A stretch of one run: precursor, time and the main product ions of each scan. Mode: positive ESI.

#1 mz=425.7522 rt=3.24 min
strong (>30%): 133.0840 89.0574 177.1106 417.2384 166.0874 188.1014 210.1143
medium (5-30%): 406.2491 232.1279 144.0752 417.7394 221.1380 254.1422 265.1600 199.1240 406.7498 407.2546 134.0853 155.0981 243.1461 276.1525 414.7642 131.0681 175.0923 251.0806 403.2083
weak (<5%): 102.0646 240.1091 283.1743 415.2646 395.2278 90.0622 87.0425

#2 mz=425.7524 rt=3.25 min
strong (>30%): 89.0576 133.0833 417.2387 177.1097 188.1017 166.0885 144.0748
medium (5-30%): 232.1273 406.2487 210.1148 221.1358 254.1412 417.7363 414.7601 406.7532 155.0999 199.1233 276.1541 217.1063 265.1614 243.1474 131.0689 207.0492 403.2107 298.1670 178.1138
weak (<5%): 87.0414 251.0750 395.2245 117.0896 168.1077 80.0520

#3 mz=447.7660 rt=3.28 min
strong (>30%): 133.0840 89.0576 439.2532 177.1099 166.0889 210.1146 188.1012 221.1350 439.7538
medium (5-30%): 232.1280 428.2615 254.1398 199.1258 144.0769 276.1581 87.0406 265.1648 155.0976 428.7572 298.1667 102.0662 188.0757 243.1480 437.2760 211.1179 142.0899 436.7819 277.0935 80.0520 445.2375 187.1072 239.1459 436.7551

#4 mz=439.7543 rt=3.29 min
strong (>30%): 89.0572 133.0835 177.1107
medium (5-30%): 188.1016 166.0891 144.0762 87.0410 221.1377 210.1148 134.0874 232.1284 155.0974 178.1163 102.0659 437.2348 90.0607 124.0746 428.7558 254.1417
weak (<5%): 175.0948 276.1622 164.1047 222.1377 305.1574 168.1050 199.1219 265.1684 115.0747 135.0924 160.1334 103.0355

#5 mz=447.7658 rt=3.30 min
strong (>30%): 89.0571 133.0832 439.2510 177.1099 166.0892 210.1154
medium (5-30%): 144.0749 221.1368 188.1021 232.1270 439.7562 254.1411 428.2652 265.1630 428.7651 276.1537 178.1140 436.7754 87.0404 199.1240 124.0783 131.0703 243.1453 102.0656 437.2756 155.0963 429.2665 283.1716 437.2527 175.0949 134.0872 395.2282 197.1119 309.1810 80.0547 406.2489

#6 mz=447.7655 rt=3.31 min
strong (>30%): 89.0569 133.0831 439.2516 177.1120 166.0883
medium (5-30%): 221.1365 144.0753 188.1029 439.7583 428.2585 232.1267 436.7790 210.1138 254.1411 243.1503 276.1575 134.0877 265.1634 428.7600 124.0769 437.2799 90.0610 199.1192 233.0677 103.0365 175.0974 195.0883 217.1059 155.0958 131.0697 262.1300 320.1820 291.1971 430.2181

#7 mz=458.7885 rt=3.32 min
strong (>30%): 89.0575 133.0840 177.1105 457.2334 221.1366
medium (5-30%): 155.0981 199.1221 144.0744 166.0875 188.1011 265.1635 243.1517 450.2763 124.0770 210.1142 283.1736 175.0953 309.1889 102.0668 87.0414 131.0700 178.1117 80.0534 232.1273
weak (<5%): 134.0839 303.1681 327.2003 107.0665 458.7953 371.2278 239.1494 428.2667 450.7802 195.1174

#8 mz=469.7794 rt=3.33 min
strong (>30%): 133.0839 89.0572 461.2672 177.1110 166.0891 461.7662
medium (5-30%): 188.1005 254.1396 144.0752 210.1146 232.1290 458.7923 221.1356 87.0408 450.2710 276.1558 199.1231 450.7718 265.1582 80.0528 295.6855 155.0985 124.0807 459.2852 417.2407 320.1774 197.1068 459.7816 462.2679 102.0642 277.0937
weak (<5%): 90.0601 175.0942 134.0878

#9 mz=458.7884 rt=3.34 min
strong (>30%): 89.0573 133.0837 177.1102 221.1371
medium (5-30%): 199.1247 166.0882 457.2364 188.1012 450.2749 155.0993 243.1493 144.0753 210.1153 178.1122 265.1627 87.0408 232.1295 458.7850 124.0789 450.7735 102.0647
weak (<5%): 80.0513 131.0671 164.1004 309.1878 219.1235 175.0924 90.0589 353.2154

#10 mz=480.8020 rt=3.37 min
strong (>30%): 133.0834 89.0572 177.1092 479.2453 221.1360
medium (5-30%): 210.1146 199.1237 155.0977 243.1529 87.0413 188.1010 166.0871 144.0743 146.0924 265.1641 134.0883 124.0779 232.1290 397.2429 175.0968 472.2896 254.1409 450.2684 353.2156
weak (<5%): 239.1492 102.0659 472.7918 178.1156 117.0907 195.1216 476.3087

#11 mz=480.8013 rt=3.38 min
strong (>30%): 133.0838 89.0577 177.1101 221.1364 479.2429
medium (5-30%): 166.0886 243.1515 155.0983 188.1001 199.1236 144.0745 265.1639 472.2842 210.1151 124.0808 232.1276 102.0660 87.0410 480.8005 472.7843 131.0687
weak (<5%): 90.0628 175.0935 283.1741 103.0361 459.2772 134.0857 428.2463 111.0693 309.1798

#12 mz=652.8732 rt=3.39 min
strong (>30%): 644.3647 652.8636 133.0838 644.8627 641.8856 89.0568 177.1092 633.3742 645.3716
medium (5-30%): 650.3950 642.3860 437.2385 645.8837 393.2044 633.8710 87.0420 305.1576 207.0490 525.2805 265.1601 651.3501 481.2474 287.1446 261.1349 630.3282 193.1064 217.1016 239.1439 650.9094 463.2618 139.0744 390.7397 419.2288 172.1114 331.1852 349.1825

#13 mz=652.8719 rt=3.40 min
strong (>30%): 644.3608 644.8642 133.0832 652.8625 89.0585 642.3848 633.8657 633.3727
medium (5-30%): 641.8817 305.1570 650.3976 177.1099 349.1828 650.8888 375.1978 645.8707 261.1304 180.1017 645.3707 221.1386 393.2136 327.1970 90.0595 287.1475 437.2432 525.2953 87.0411 199.0969 243.1194 481.2641 642.8817 155.0677 195.1220 113.0577 566.8304 137.0607

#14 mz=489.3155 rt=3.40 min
strong (>30%): 89.0569 133.0828 177.1109 483.2719 166.0880 188.1030
medium (5-30%): 144.0744 103.0361 87.0425 232.1298 472.2932 221.1377 243.1523 487.2669 199.1218 472.7906 124.0785 483.7767 195.0892 480.8017 251.0887 481.2979 147.0625 239.1467 481.8026 210.1165 298.1631 263.1481 254.1391 261.1379 145.0833 265.1593 486.2343 450.7867 439.2549 229.1540

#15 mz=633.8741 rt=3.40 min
strong (>30%): 133.0840 89.0584 177.1097 283.1743
medium (5-30%): 180.1006 622.3535 87.0410 631.3331 327.1989 243.1251 525.2861 630.8168 371.1972 375.2081 617.2585 319.1664 95.0463 124.0786 159.1143 371.2345 131.0686 415.2458 630.8577 99.0417 360.1933 509.2150 632.2851 492.7860 177.0765 183.1016 533.2837 133.0560 269.1350 304.1625 199.0959 507.2884

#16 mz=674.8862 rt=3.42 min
strong (>30%): 133.0842 666.3749 666.8767 89.0569 663.8954 664.3968 672.9146 667.3788 672.4083
medium (5-30%): 177.1118 655.3738 87.0409 525.2926 221.1398 393.2097 481.2704 655.8718 437.2340 341.1411 349.1784 261.1259 569.3149 291.1685 251.0787 664.9083 644.3585 656.3734 277.0899 394.2129 665.3956 468.1698 613.3386 331.1714 217.0986 363.1256 432.2746

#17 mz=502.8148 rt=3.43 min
strong (>30%): 89.0575 133.0837 177.1105 221.1376 501.2616
medium (5-30%): 166.0890 188.1010 243.1499 494.3026 232.1296 199.1213 265.1642 144.0757 155.0957 134.0874 210.1165 494.8039 309.1882 80.0517 87.0413 131.0680 219.1214
weak (<5%): 124.0793 103.0365 175.0926 295.6875 102.0643 230.1456 178.1114 254.1383 397.2378 287.1714 207.1221

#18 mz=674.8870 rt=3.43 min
strong (>30%): 133.0844 89.0571 666.3725 674.8771 177.1101
medium (5-30%): 666.8753 663.9028 664.4010 87.0414 437.2325 569.3148 667.3950 261.1303 283.1738 655.3834 393.2078 468.1599 672.4072 137.0560 131.0659 349.1851 155.0695 672.9153 481.2660 525.2955 415.2301 673.3203 265.1648 199.0958 672.3263 331.1700 666.0521 277.0909 668.3864 672.2829 611.3641

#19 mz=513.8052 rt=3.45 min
strong (>30%): 133.0835 89.0571 177.1109 221.1364
medium (5-30%): 199.1233 144.0748 494.2966 188.1007 124.0790 155.0974 505.7914 210.1128 166.0878 232.1294 502.8112 102.0646 243.1474 131.0673 505.2937 134.0876 117.0891 90.0608 87.0401 265.1620 506.2952 103.0354 195.0887 233.1308 495.2940
weak (<5%): 254.1410 239.1134 496.2908 195.1232 353.2106 512.3025 141.0912

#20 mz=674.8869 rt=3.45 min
strong (>30%): 133.0846 89.0578 666.3751 674.8784 177.1077 666.8658
medium (5-30%): 663.8890 134.0877 155.0687 672.4144 437.2397 633.3741 667.3725 305.1521 371.2241 327.1978 349.1774 419.2225 137.0598 664.8999 655.8768 243.1212 316.1217 233.0668 287.1476 393.1949 274.1432 111.0431 283.1707 355.1595 664.4246 459.2339 537.3051 672.8900 211.1302 221.1446

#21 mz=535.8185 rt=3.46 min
strong (>30%): 133.0838 89.0569 527.3057 535.8165 177.1100 527.8076 254.1427 525.3290
medium (5-30%): 524.8333 533.3333 144.0752 232.1279 188.0995 221.1343 166.0888 210.1150 87.0415 528.3063 243.1470 276.1544 516.8161 516.3258 525.8249 533.8428 193.0461 134.0857 199.1187 217.1024 516.2885 265.1635 305.1548 180.0984

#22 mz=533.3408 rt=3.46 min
strong (>30%): 89.0570 133.0843 177.1096 527.3044 525.3334 524.8261
medium (5-30%): 221.1357 144.0771 533.3468 210.1159 254.1415 166.0890 188.1025 276.1500 525.8309 531.2867 243.1529 87.0412 232.1286 265.1681 298.1691 527.8015 199.1260 516.3223 517.3196 175.0928 131.0658 124.0784 193.0468 199.0973 516.8181 230.1432 530.2638 117.0936 191.0876 364.2073

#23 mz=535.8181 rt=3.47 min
strong (>30%): 89.0574 133.0839 527.3032 177.1093 535.8188 527.8113 144.0747
medium (5-30%): 254.1394 524.8271 221.1369 525.3298 276.1541 232.1297 166.0886 188.1000 199.1256 533.3403 87.0407 528.8117 210.1164 243.1502 516.8109 516.3158 533.8408 525.8338 528.3172 178.1099 295.6886 134.0862 265.1638 513.2747 255.1450 193.0435

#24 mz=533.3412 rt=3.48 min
strong (>30%): 133.0838 89.0572 527.3044 524.8301
medium (5-30%): 177.1102 221.1368 525.3342 232.1265 527.8078 531.2788 210.1185 276.1579 102.0657 155.1009 87.0405 243.1483 265.1632 144.0759 531.8183 199.1243 531.7898 254.1349 103.0383 516.3113 295.6909 530.7717 134.0860 191.0871 195.0941 309.1898 525.2900 526.3307 533.3443 166.0917 287.1734 180.0970

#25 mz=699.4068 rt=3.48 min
strong (>30%): 89.0578 133.0838 696.8958 696.3736 688.8937 688.3919 697.3918
medium (5-30%): 177.1100 697.9056 393.2129 525.2863 689.3913 131.0680 283.1810 327.2029 175.1075 95.0471 294.1635 287.1492 689.9042 243.1214 481.2670 569.3132 371.2261 274.1404 375.1994 155.0691 526.2866 448.2582 415.2498 328.2057 251.0820 638.7129 350.1889 144.0783 696.3143

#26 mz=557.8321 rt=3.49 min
strong (>30%): 133.0832 557.8345 89.0581 549.3197 177.1109 546.8394 188.1018 549.8168 210.1144
medium (5-30%): 547.3486 232.1292 221.1345 166.0892 555.3553 555.8537 276.1529 550.3200 144.0743 538.3309 254.1463 87.0414 538.8250 178.1126 265.1690 90.0618 527.3077 550.8222 298.1633 547.8320 523.2751 117.0876 320.1839

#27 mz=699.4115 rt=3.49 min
strong (>30%): 133.0842 89.0562 177.1077 696.8795 688.3897 688.8892 239.1437 697.3969 696.3743
medium (5-30%): 393.2094 697.8878 283.1679 437.2378 263.1518 195.1197 243.1281 327.2053 155.0689 420.2426 221.1369 360.2157 87.0396 459.2791 371.2343 159.1081 581.3569 261.1303 695.9135 113.0575 289.1679 689.3950 199.1142 331.1749 547.3267 621.8383 580.3336

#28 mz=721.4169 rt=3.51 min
strong (>30%): 133.0838 710.4046 718.9055 89.0572 719.4194 718.3853 177.1115 719.9120
medium (5-30%): 710.8972 711.3989 195.1223 371.2262 393.2080 375.2005 331.1786 437.2338 87.0408 131.0715 283.1713 525.2888 221.1425 305.1570 327.2022 655.3788 175.1036 228.1170 657.3763 137.0555 481.2596 99.0428 507.2888 250.1414 463.2513 274.1376 278.1046 624.8718

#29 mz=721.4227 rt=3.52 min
strong (>30%): 133.0828 89.0564 710.4111 718.9101 718.3843 710.9065
medium (5-30%): 719.4172 177.1089 274.1435 228.1270 87.0413 221.1385 272.1490 718.2910 698.3787 472.2084 309.1679 371.2357 435.2218 448.2567 181.0947 237.1407 667.3865 253.1311 719.3165 83.0487 263.1436 393.2052 437.2308 635.3541 551.3077 711.4010 382.2065 481.2544 289.1631 303.1725

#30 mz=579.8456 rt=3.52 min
strong (>30%): 579.8433 89.0574 133.0845 571.3316 177.1100 568.8541 571.8361 577.3633
medium (5-30%): 221.1361 577.8704 569.3576 232.1263 243.1518 265.1655 560.3384 210.1160 569.8580 254.1386 276.1527 237.0761 155.0998 298.1602 193.0489 309.1869 572.3309 134.0871 188.0975 166.0864 339.7226

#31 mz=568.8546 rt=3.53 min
strong (>30%): 133.0836 89.0567 177.1108 567.2978 221.1359
medium (5-30%): 188.1012 243.1491 568.8539 199.1239 155.0985 232.1282 210.1164 265.1626 144.0749 560.3411 166.0898 87.0407 254.1430 309.1826 117.0889 80.0530 175.0928 134.0872 131.0684 560.8461
weak (<5%): 178.1104 124.0792 397.2386 222.1433 353.2229 274.1753 243.1165 230.1505

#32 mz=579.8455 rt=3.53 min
strong (>30%): 89.0580 133.0843 579.8442 571.3364 177.1104 568.8547 571.8355
medium (5-30%): 569.3602 577.3682 577.8691 221.1380 254.1414 87.0407 144.0743 188.1009 210.1160 166.0877 569.8536 243.1504 572.3336 298.1631 232.1302 175.0953 237.0757 193.0473 199.1194 276.1548 80.0528 570.3555 265.1593 560.8444 397.2450 283.1797 178.1160 560.3329

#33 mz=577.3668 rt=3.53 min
strong (>30%): 89.0581 133.0838 568.8558 177.1110 571.3306 577.3685 569.3580
medium (5-30%): 571.8399 144.0746 575.3168 295.6920 166.0881 254.1452 188.1015 569.8583 210.1133 221.1341 298.1676 243.1510 131.0687 574.2906 265.1631 87.0406 199.1234 193.0471 80.0521 572.3333 437.2370 155.0991 560.3430 575.7693 180.1012 575.2117 252.1688 237.0711 181.1117

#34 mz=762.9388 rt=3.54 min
strong (>30%): 762.9336 760.4669 133.0847 89.0570 752.4553 760.9644 751.9545 754.4341 754.9299
medium (5-30%): 755.4408 393.2089 177.1091 437.2430 283.1713 251.0797 519.1964 743.9337 113.0559 261.1306 419.2251 371.2274 245.1414 111.0415 274.1729 752.9511 415.2412 134.0848 144.0777 635.3356 569.3238 613.3408 744.4373 743.4343 81.0318 481.2614 331.1689

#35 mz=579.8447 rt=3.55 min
strong (>30%): 89.0571 133.0837 177.1105 579.8466 571.3350 221.1350
medium (5-30%): 569.3541 571.8370 210.1161 232.1281 577.3553 199.1218 568.8572 188.1031 254.1378 243.1533 144.0746 276.1551 124.0786 102.0643 166.0882 103.0358 80.0521 178.1095 134.0846 237.0718 155.0960 309.1851 265.1536 397.2374 298.1648 349.1795 577.8676 239.1453 572.3277 560.3355

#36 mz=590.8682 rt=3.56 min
strong (>30%): 133.0833 89.0572 177.1107 221.1353 589.3099
medium (5-30%): 243.1495 590.8665 232.1290 188.1028 210.1142 166.0882 199.1228 353.2162 144.0725 265.1665 582.3538 295.6906 87.0400 587.3265 276.1563 131.0658 146.0916 155.0941 587.8422 124.0770 175.0971
weak (<5%): 274.1797 134.0873 254.1372 582.8417 208.1272 180.1022 588.3073

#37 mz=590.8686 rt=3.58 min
strong (>30%): 133.0836 89.0574 177.1104 221.1372
medium (5-30%): 265.1639 87.0414 589.3110 144.0772 590.8651 243.1534 166.0849 276.1569 210.1140 131.0692 146.0908 254.1454 199.1237 188.1025 295.6929 80.0511 232.1278 309.1911 103.0382 222.1395 90.0600 342.1824 178.1170 353.2159 155.0963 175.0943 239.1428 299.1466 179.1080 191.0945 441.2651 546.8521

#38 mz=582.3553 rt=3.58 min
strong (>30%): 133.0840 89.0575 177.1089 221.1365
medium (5-30%): 265.1658 199.1256 243.1508 124.0778 155.0973 309.1924 87.0410 180.0995 254.1428 178.1180 166.0860 188.1035 134.0926 117.0890 175.0955 580.3450 80.0548 303.1693 219.1263 579.8478 575.8458 579.3387
weak (<5%): 102.0654 190.1180 485.2954 107.0696 327.1987 397.2370 571.8293 146.0903 572.3375 465.7961

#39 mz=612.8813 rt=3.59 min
strong (>30%): 133.0836 89.0575 177.1095 611.3253 612.8815 221.1365
medium (5-30%): 243.1513 210.1179 188.1028 166.0868 199.1250 144.0757 609.8536 309.1888 295.6924 87.0412 117.0886 265.1673 155.0962 232.1273 604.3633 283.1789 80.0533 254.1423 219.1177 230.1480 317.7052 252.1611 274.1794 353.2090 600.8345 131.0687 134.0862 222.1411
weak (<5%): 102.0661 609.3145

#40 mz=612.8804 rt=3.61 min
strong (>30%): 133.0833 89.0563 177.1092 221.1393
medium (5-30%): 611.3284 103.0397 612.8839 592.3167 254.1434 155.0968 243.1524 87.0404 265.1649 232.1280 90.0623 166.0857 134.0869 309.1894 610.3434 199.1287 124.0786 276.1521 525.2853 604.8706 353.2101 466.2347 604.3728 295.6859 429.2699 178.1114 274.1807 175.0821 188.0985 609.3566
weak (<5%): 210.1136 611.1334

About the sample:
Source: Homo sapiens
Mass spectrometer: maXis
Study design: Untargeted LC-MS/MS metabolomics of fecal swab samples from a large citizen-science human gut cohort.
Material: feces
Clinical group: unhealthy (not otherwise specified)
Extract: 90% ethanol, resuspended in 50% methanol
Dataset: AmericanGut3K dataset
Accession: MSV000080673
